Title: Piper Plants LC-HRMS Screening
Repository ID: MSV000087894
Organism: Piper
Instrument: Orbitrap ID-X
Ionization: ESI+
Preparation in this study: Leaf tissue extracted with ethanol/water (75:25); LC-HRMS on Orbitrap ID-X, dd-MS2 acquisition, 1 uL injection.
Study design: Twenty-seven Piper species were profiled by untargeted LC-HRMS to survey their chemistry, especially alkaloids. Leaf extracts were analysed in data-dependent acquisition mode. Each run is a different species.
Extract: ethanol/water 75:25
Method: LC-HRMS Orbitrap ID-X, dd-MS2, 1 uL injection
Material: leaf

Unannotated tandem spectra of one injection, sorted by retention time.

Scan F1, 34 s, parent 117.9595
58.0650 ... 100
59.0728 ... 62
59.9301 ... 4
76.9328 ... 8

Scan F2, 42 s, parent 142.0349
55.9343 ... 4
56.9421 ... 30
58.9976 ... 4
59.9301 ... 13
59.9403 ... 5
59.9984 ... 8
72.9369 ... 100
78.0090 ... 4
83.0144 ... 5
86.9925 ... 6
90.9475 ... 36
100.0242 ... 7
101.0251 ... 15
105.0031 ... 7
113.9635 ... 14
119.0188 ... 10
119.0358 ... 5

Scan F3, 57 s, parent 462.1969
90.9474 ... 9
153.9711 ... 11
163.9918 ... 13
165.9712 ... 12
168.9582 ... 22
169.9662 ... 15
181.9657 ... 12
184.9533 ... 14
185.9609 ... 13
191.9867 ... 9
201.9556 ... 12
207.9818 ... 17
212.9482 ... 100
213.9561 ... 55
221.9609 ... 8
230.9590 ... 13
235.9771 ... 13
313.0828 ... 15

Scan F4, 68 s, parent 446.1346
121.0643 ... 29
268.0606 ... 8
269.0668 ... 4
269.0924 ... 14
280.0610 ... 9
297.0870 ... 100

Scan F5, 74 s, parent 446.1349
252.0650 ... 4
268.0602 ... 11
269.0924 ... 15
280.0608 ... 11
297.0869 ... 100

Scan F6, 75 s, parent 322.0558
85.0282 ... 8
148.0391 ... 23
164.0340 ... 13
175.0264 ... 44
176.0342 ... 100
186.0547 ... 8
192.0292 ... 6
210.0400 ... 11
214.0504 ... 7
232.0603 ... 5
242.0459 ... 5

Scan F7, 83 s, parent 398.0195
177.9946 ... 8
193.9901 ... 6
205.9903 ... 100
221.9854 ... 37
222.9933 ... 14
224.0019 ... 8
249.9804 ... 49
354.0295 ... 8

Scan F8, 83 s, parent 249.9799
55.9343 ... 4
90.9476 ... 4
100.1131 ... 5
104.0499 ... 21
122.0607 ... 13
134.0606 ... 5
150.0560 ... 27
150.9850 ... 6
177.9962 ... 100
193.9908 ... 4
196.0062 ... 9
205.9916 ... 17

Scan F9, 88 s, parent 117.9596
58.0653 ... 100
59.0731 ... 64
76.9332 ... 7

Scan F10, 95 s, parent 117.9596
58.0649 ... 100
59.0727 ... 61
76.9327 ... 6

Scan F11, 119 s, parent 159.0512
55.9342 ... 100
71.9291 ... 10
72.9369 ... 34
90.9475 ... 17
107.9502 ... 6

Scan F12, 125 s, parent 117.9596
58.0649 ... 100
59.0727 ... 65
76.9327 ... 5

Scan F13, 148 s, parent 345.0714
119.0498 ... 9
126.0001 ... 5
137.0604 ... 100
204.0667 ... 17
228.0668 ... 7
229.0987 ... 27
243.0787 ... 9
245.0940 ... 15
271.0725 ... 8
273.0886 ... 15

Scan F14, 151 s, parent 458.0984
148.0402 ... 7
176.0353 ... 8
253.0625 ... 5
263.0472 ... 28
281.0584 ... 9
291.0431 ... 13
305.0584 ... 9
309.0533 ... 37
311.0691 ... 4
384.1015 ... 11
402.1119 ... 100
412.0964 ... 21
430.1063 ... 36
440.0916 ... 27
458.1021 ... 9

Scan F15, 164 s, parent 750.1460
176.0347 ... 7
488.7925 ... 4
530.0987 ... 36
558.0942 ... 100
559.1012 ... 16
573.1038 ... 5
575.1215 ... 15
601.0988 ... 19
750.1479 ... 8

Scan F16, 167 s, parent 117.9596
58.0649 ... 100
59.0727 ... 64
76.9327 ... 4

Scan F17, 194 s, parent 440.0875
125.0474 ... 10
132.0450 ... 9
148.0402 ... 23
149.0480 ... 100
150.0551 ... 12
164.0350 ... 11
175.0511 ... 16
176.0355 ... 38
227.0830 ... 9
267.0781 ... 11
295.0747 ... 13
296.0815 ... 18
330.0658 ... 7
384.1008 ... 15
386.0784 ... 7
403.0877 ... 7
412.0970 ... 26
440.0917 ... 31

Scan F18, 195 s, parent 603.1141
94.9422 ... 5
148.1665 ... 5
327.0888 ... 5
367.2815 ... 5
410.0811 ... 8
426.0755 ... 22
428.0888 ... 8
454.0734 ... 12
529.1196 ... 7
547.1264 ... 6
557.1128 ... 18
575.1202 ... 8
585.1087 ... 100
603.1205 ... 28

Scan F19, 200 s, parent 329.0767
121.1010 ... 8
148.0397 ... 9
164.0345 ... 38
166.0507 ... 8
237.0662 ... 10
256.0599 ... 5
256.0851 ... 54
265.0614 ... 100

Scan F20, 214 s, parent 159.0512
55.9342 ... 100
71.9290 ... 10
72.9369 ... 32
76.9327 ... 5
90.9474 ... 17
107.9502 ... 6

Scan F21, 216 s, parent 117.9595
58.0649 ... 100
59.0728 ... 63

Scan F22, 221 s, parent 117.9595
58.0650 ... 100
59.0728 ... 63

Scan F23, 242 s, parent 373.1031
89.0391 ... 8
91.0542 ... 6
117.0115 ... 5
117.0343 ... 18
119.0499 ... 7
137.0606 ... 17
137.0985 ... 5
145.0293 ... 100
147.0453 ... 6
149.0600 ... 11
162.0692 ... 7
164.1533 ... 5
177.0559 ... 73
201.0559 ... 19
237.0676 ... 11
283.0741 ... 67
301.0844 ... 42
311.1056 ... 8

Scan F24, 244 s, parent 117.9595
58.0649 ... 100
59.0727 ... 64

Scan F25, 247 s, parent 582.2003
167.0699 ... 21
217.0854 ... 14
229.0850 ... 14
263.1057 ... 9
279.1018 ... 14
291.1017 ... 11
307.0969 ... 10
311.1301 ... 6
315.0863 ... 6
319.0958 ... 10
323.1275 ... 10
330.1090 ... 15
336.0992 ... 6
339.1216 ... 15
351.1219 ... 21
368.1241 ... 18
371.1488 ... 6
383.1486 ... 100

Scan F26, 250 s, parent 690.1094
358.9838 ... 6
370.9851 ... 10
382.9854 ... 9
386.9788 ... 7
399.9851 ... 6
400.9961 ... 60
412.9959 ... 12
419.0044 ... 10
424.9949 ... 6
426.0024 ... 7
428.9926 ... 6
441.9966 ... 6
443.0052 ... 25
455.0025 ... 12
485.0156 ... 7
503.0283 ... 100
521.0390 ... 7
539.0418 ... 5

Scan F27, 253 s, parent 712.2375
130.0525 ... 14
149.0183 ... 4
149.0406 ... 8
161.0629 ... 16
177.0369 ... 100
181.0898 ... 6
193.0874 ... 5
205.0895 ... 6
209.0847 ... 7
231.0459 ... 5
248.8018 ... 5
288.0712 ... 11
306.0810 ... 9

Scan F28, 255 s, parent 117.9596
58.0649 ... 100
59.0728 ... 63

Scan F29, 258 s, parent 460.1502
89.0592 ... 11
147.0436 ... 9
222.9665 ... 6
265.0604 ... 100
311.0659 ... 20
387.1213 ... 26

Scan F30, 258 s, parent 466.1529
123.0437 ... 20
131.0488 ... 7
133.0644 ... 10
135.0434 ... 5
137.0594 ... 29
159.0107 ... 38
160.0524 ... 5
161.0593 ... 83
163.0745 ... 6
167.0700 ... 48
173.0596 ... 27
177.0544 ... 8
191.0701 ... 100
192.0779 ... 92
193.0857 ... 80
209.0809 ... 12
295.0973 ... 19
327.1230 ... 25

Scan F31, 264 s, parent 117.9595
58.0649 ... 100
59.0728 ... 65

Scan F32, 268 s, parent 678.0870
354.9929 ... 68
366.9938 ... 33
370.9891 ... 53
371.9945 ... 32
382.9885 ... 66
383.9968 ... 40
385.0046 ... 30
389.0007 ... 45
395.9968 ... 45
398.9824 ... 28
409.0038 ... 57
410.0120 ... 27
411.9920 ... 54
422.0127 ... 29
426.0074 ... 100
438.0073 ... 56
491.0344 ... 30
522.0480 ... 38

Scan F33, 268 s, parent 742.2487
93.0346 ... 7
121.0663 ... 6
130.0517 ... 22
149.0400 ... 7
149.0619 ... 26
153.0927 ... 9
160.0084 ... 6
161.0619 ... 17
177.0355 ... 100
177.0570 ... 25
181.0885 ... 21
193.0882 ... 9
209.0842 ... 34
226.0737 ... 6
231.0472 ... 6
288.0699 ... 12
306.0799 ... 7
329.0858 ... 15

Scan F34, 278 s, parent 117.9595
58.0649 ... 100
59.0727 ... 61

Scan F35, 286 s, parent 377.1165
97.0400 ... 11
99.0558 ... 13
196.0437 ... 27
232.0440 ... 9
233.0288 ... 19
234.0601 ... 15
235.0449 ... 15
246.0592 ... 9
258.0602 ... 14
261.0710 ... 20
262.0550 ... 34
274.0557 ... 43
302.0511 ... 36
303.0828 ... 19
320.0585 ... 9
320.0978 ... 12
331.0772 ... 100
348.0927 ... 30

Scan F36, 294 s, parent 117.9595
58.0649 ... 100
59.0728 ... 64

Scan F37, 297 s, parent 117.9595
58.0653 ... 100
59.0731 ... 62

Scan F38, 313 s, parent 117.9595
58.0649 ... 100
59.0727 ... 64

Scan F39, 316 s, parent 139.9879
57.9346 ... 42
80.9448 ... 6
98.9553 ... 8
98.9613 ... 6
98.9839 ... 100
116.9660 ... 14

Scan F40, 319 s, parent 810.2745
162.0214 ... 15
179.0482 ... 18
229.0857 ... 8
233.0588 ... 7
291.1017 ... 6
319.0958 ... 6
323.1270 ... 6
351.1218 ... 12
368.1246 ... 15
383.1484 ... 100

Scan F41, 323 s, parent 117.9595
58.0649 ... 100
59.0727 ... 65

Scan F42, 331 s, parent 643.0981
325.9870 ... 9
341.9822 ... 47
342.9892 ... 51
343.9966 ... 11
359.9919 ... 100
360.9996 ... 11
379.9974 ... 19
383.9926 ... 53
385.0008 ... 9
394.0135 ... 8
394.9846 ... 11
395.9925 ... 34
397.0001 ... 11
398.0088 ... 12
407.9927 ... 13
423.9877 ... 12
441.9966 ... 8
456.0126 ... 7

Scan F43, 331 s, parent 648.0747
271.0608 ... 20
325.9876 ... 46
341.9832 ... 29
342.9907 ... 36
343.9981 ... 37
346.9868 ... 81
359.9930 ... 77
361.0023 ... 9
364.9969 ... 40
369.9783 ... 27
383.9937 ... 100
387.9913 ... 13
388.9980 ... 20
395.9939 ... 21
397.0016 ... 9
398.0098 ... 12
426.0042 ... 10
475.0342 ... 11

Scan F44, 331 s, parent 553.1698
72.8836 ... 6
154.8419 ... 6
155.9869 ... 4
271.0622 ... 45
272.0657 ... 64
273.0680 ... 100
274.0711 ... 53
275.0731 ... 38
315.3655 ... 5

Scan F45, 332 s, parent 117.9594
58.0649 ... 100
59.0728 ... 63

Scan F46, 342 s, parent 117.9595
58.0649 ... 100
59.0728 ... 63

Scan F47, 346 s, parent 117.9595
58.0650 ... 100
59.0728 ... 65

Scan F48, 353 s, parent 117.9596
58.0649 ... 100
59.0728 ... 64

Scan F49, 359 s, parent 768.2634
144.0111 ... 4
149.0595 ... 17
162.0218 ... 24
177.0546 ... 16
179.0483 ... 32
181.0859 ... 30
191.0701 ... 20
209.0809 ... 100
223.0426 ... 15
233.0591 ... 12
251.0910 ... 10
308.0919 ... 8

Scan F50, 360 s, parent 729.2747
103.0552 ... 9
113.0606 ... 6
131.0511 ... 46
137.0616 ... 60
151.0412 ... 15
163.0778 ... 100
167.0720 ... 5
175.0779 ... 6
181.0519 ... 5
187.0783 ... 4
191.0731 ... 18
203.0726 ... 5
207.0668 ... 5
313.0767 ... 6

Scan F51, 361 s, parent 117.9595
58.0649 ... 100
59.0727 ... 62

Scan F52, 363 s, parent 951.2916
133.0280 ... 17
149.0591 ... 9
165.0542 ... 8
175.0388 ... 19
177.0544 ... 16
201.0540 ... 15
271.0598 ... 6
283.0599 ... 4
293.0812 ... 6
295.0596 ... 5
313.0706 ... 100
325.1064 ... 33
337.1077 ... 4

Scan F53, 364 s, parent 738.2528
130.0512 ... 8
144.0125 ... 6
149.0613 ... 10
162.0242 ... 27
177.0574 ... 7
179.0513 ... 35
181.0886 ... 19
183.8711 ... 5
191.0731 ... 17
193.0348 ... 18
209.0841 ... 100
215.0499 ... 6
233.0616 ... 12
251.0923 ... 10
308.0953 ... 6

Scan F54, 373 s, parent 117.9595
58.0649 ... 100
59.0727 ... 63

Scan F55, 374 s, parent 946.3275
162.0229 ... 18
167.0701 ... 10
177.0550 ... 11
179.0484 ... 23
209.0816 ... 14
223.0427 ... 17
233.0595 ... 15
285.0695 ... 10
294.0875 ... 12
319.0968 ... 20
321.1124 ... 11
337.1070 ... 100
338.1118 ... 12
341.1408 ... 10
351.1248 ... 11
369.1332 ... 33
426.7765 ... 10
711.5783 ... 9

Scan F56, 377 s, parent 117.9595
58.0653 ... 100
59.0731 ... 65

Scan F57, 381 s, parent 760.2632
131.0490 ... 9
137.0594 ... 21
149.0594 ... 8
151.0387 ... 45
163.0751 ... 7
167.0702 ... 7
177.0551 ... 7
181.0494 ... 13
181.0866 ... 11
191.0701 ... 100
209.0809 ... 35
223.0425 ... 11
355.1172 ... 8
387.1444 ... 4
547.1956 ... 11

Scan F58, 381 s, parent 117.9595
58.0649 ... 100
59.0727 ... 64

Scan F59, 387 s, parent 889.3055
100.0061 ... 5
100.0139 ... 5
119.0493 ... 6
122.0272 ... 17
137.0595 ... 18
151.0388 ... 48
167.0700 ... 7
181.0500 ... 12
191.0703 ... 100
193.0863 ... 8
209.0807 ... 22
223.0438 ... 16
251.0697 ... 17
258.9990 ... 8
271.0599 ... 12
373.1266 ... 9
547.1900 ... 9

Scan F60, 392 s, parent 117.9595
58.0649 ... 100
59.0727 ... 64

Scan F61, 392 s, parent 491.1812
93.8624 ... 5
121.0644 ... 29
146.0603 ... 8
148.0392 ... 100
167.0697 ... 10
174.0551 ... 34
220.1470 ... 4
283.0735 ... 7
294.0757 ... 6
298.1082 ... 10
313.0946 ... 6
326.1025 ... 15
328.1182 ... 14
354.0966 ... 13
428.4926 ... 5

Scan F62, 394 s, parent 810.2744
149.0596 ... 10
162.0215 ... 17
177.0545 ... 10
179.0483 ... 21
181.0860 ... 30
191.0701 ... 20
207.0884 ... 5
209.0808 ... 100
223.0425 ... 19
233.0598 ... 8
251.0912 ... 8
308.0901 ... 7

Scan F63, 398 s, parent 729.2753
147.0450 ... 6
175.0416 ... 34
207.0684 ... 100
219.1051 ... 12
377.0781 ... 4

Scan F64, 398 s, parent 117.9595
58.0649 ... 100
59.0727 ... 62

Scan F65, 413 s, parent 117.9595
58.0653 ... 100
59.0732 ... 64

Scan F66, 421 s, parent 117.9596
58.0649 ... 100
59.0727 ... 63

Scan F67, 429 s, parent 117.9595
58.0649 ... 100
59.0728 ... 62

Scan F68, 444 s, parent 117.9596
58.0649 ... 100
59.0728 ... 63

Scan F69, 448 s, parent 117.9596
58.0650 ... 100
59.0728 ... 65

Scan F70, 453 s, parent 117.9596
58.0649 ... 100
59.0727 ... 64

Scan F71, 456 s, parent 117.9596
58.0649 ... 100
59.0727 ... 64

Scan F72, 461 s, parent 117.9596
58.0650 ... 100
59.0728 ... 64

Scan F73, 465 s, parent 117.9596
58.0653 ... 100
59.0732 ... 64

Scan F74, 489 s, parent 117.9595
58.0650 ... 100
59.0728 ... 64
